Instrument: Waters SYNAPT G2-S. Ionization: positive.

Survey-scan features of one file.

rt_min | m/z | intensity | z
2.41 | 817.071 | 3.8e2 | -
2.41 | 260.184 | 3.8e2 | -
2.41 | 449.046 | 3.6e2 | -
2.41 | 739.564 | 3.6e2 | -
2.43 | 442.058 | 9.8e2 | -
2.43 | 821.071 | 6.9e2 | -
2.49 | 177.163 | 1.2e3 | -
2.49 | 137.059 | 9.5e2 | -
2.49 | 133.032 | 6.5e2 | -
2.49 | 125.095 | 6.0e2 | -
2.49 | 218.102 | 5.3e2 | -
2.49 | 109.101 | 4.5e2 | -
2.49 | 121.028 | 4.2e2 | -
2.49 | 268.299 | 3.7e2 | -
2.51 | 224.091 | 1.9e3 | -
2.51 | 107.049 | 1.7e3 | -
2.51 | 170.092 | 1.4e3 | -
2.51 | 179.070 | 1.2e3 | -
2.51 | 175.071 | 1.2e3 | -
2.51 | 398.253 | 1.1e3 | 1
2.51 | 153.040 | 1.0e3 | -
2.51 | 258.084 | 9.9e2 | -
2.51 | 130.062 | 9.5e2 | -
2.51 | 187.123 | 8.9e2 | -
2.51 | 203.110 | 7.1e2 | -
2.51 | 232.116 | 6.9e2 | -
2.51 | 125.071 | 6.8e2 | -
2.51 | 222.076 | 6.7e2 | -
2.51 | 189.087 | 6.6e2 | -
2.51 | 328.210 | 6.5e2 | -
2.51 | 192.065 | 6.2e2 | -
2.51 | 130.086 | 5.9e2 | -
2.51 | 178.053 | 4.9e2 | -
2.51 | 114.054 | 4.8e2 | -
2.51 | 190.107 | 4.7e2 | -
2.51 | 241.118 | 4.6e2 | -
2.51 | 173.094 | 4.4e2 | -
2.51 | 180.065 | 4.1e2 | -
2.52 | 172.096 | 1.8e3 | -
2.52 | 119.049 | 1.8e3 | -
2.52 | 178.088 | 1.6e3 | -
2.52 | 239.138 | 1.4e3 | -
2.52 | 177.054 | 9.8e2 | -
2.52 | 207.113 | 8.9e2 | -
2.52 | 350.122 | 8.4e2 | -
2.52 | 133.101 | 8.1e2 | -
2.52 | 314.091 | 8.0e2 | -
2.52 | 240.122 | 7.3e2 | -
2.52 | 232.119 | 6.5e2 | -
2.52 | 331.131 | 6.4e2 | -
2.52 | 176.107 | 5.7e2 | -
2.52 | 202.107 | 5.7e2 | -
2.52 | 127.087 | 5.4e2 | -
2.52 | 219.138 | 5.2e2 | -
2.52 | 254.102 | 5.0e2 | -
2.52 | 128.049 | 4.6e2 | -
2.52 | 313.120 | 4.6e2 | -
2.52 | 327.199 | 4.5e2 | -
2.52 | 200.091 | 4.4e2 | -
2.52 | 150.053 | 4.3e2 | -
2.52 | 164.037 | 4.2e2 | -
2.52 | 221.127 | 4.2e2 | -
2.52 | 200.107 | 4.1e2 | -
2.52 | 240.086 | 4.0e2 | -
2.52 | 136.062 | 3.9e2 | -
2.52 | 230.102 | 3.7e2 | -
2.52 | 150.063 | 3.7e2 | -
2.54 | 191.117 | 1.9e3 | -
2.54 | 134.096 | 1.8e3 | -
2.54 | 310.164 | 1.3e3 | -
2.54 | 151.094 | 1.1e3 | -
2.54 | 255.133 | 1.0e3 | -
2.54 | 319.125 | 9.8e2 | -
2.54 | 190.122 | 9.5e2 | -
2.54 | 174.091 | 9.4e2 | -
2.54 | 182.048 | 8.8e2 | -
2.54 | 190.143 | 8.4e2 | -
2.54 | 128.071 | 7.7e2 | -
2.54 | 130.050 | 7.2e2 | -
2.54 | 146.096 | 7.1e2 | -
2.54 | 145.028 | 6.1e2 | -
2.54 | 269.095 | 5.9e2 | -
2.54 | 209.128 | 5.8e2 | -
2.54 | 449.058 | 5.5e2 | -
2.54 | 285.075 | 5.2e2 | -
2.54 | 119.085 | 5.0e2 | -
2.54 | 148.076 | 4.8e2 | -
2.54 | 144.138 | 4.7e2 | -
2.54 | 259.095 | 4.6e2 | -
2.54 | 164.070 | 4.3e2 | -
2.54 | 193.122 | 4.3e2 | -
2.54 | 235.108 | 4.1e2 | -
2.54 | 132.081 | 4.0e2 | -
2.54 | 123.080 | 3.8e2 | -
2.54 | 710.185 | 3.7e2 | -
2.54 | 362.369 | 3.7e2 | -
2.56 | 489.101 | 1.8e3 | -
2.56 | 313.069 | 1.4e3 | -
2.56 | 208.097 | 6.3e2 | -
2.56 | 162.091 | 6.3e2 | -
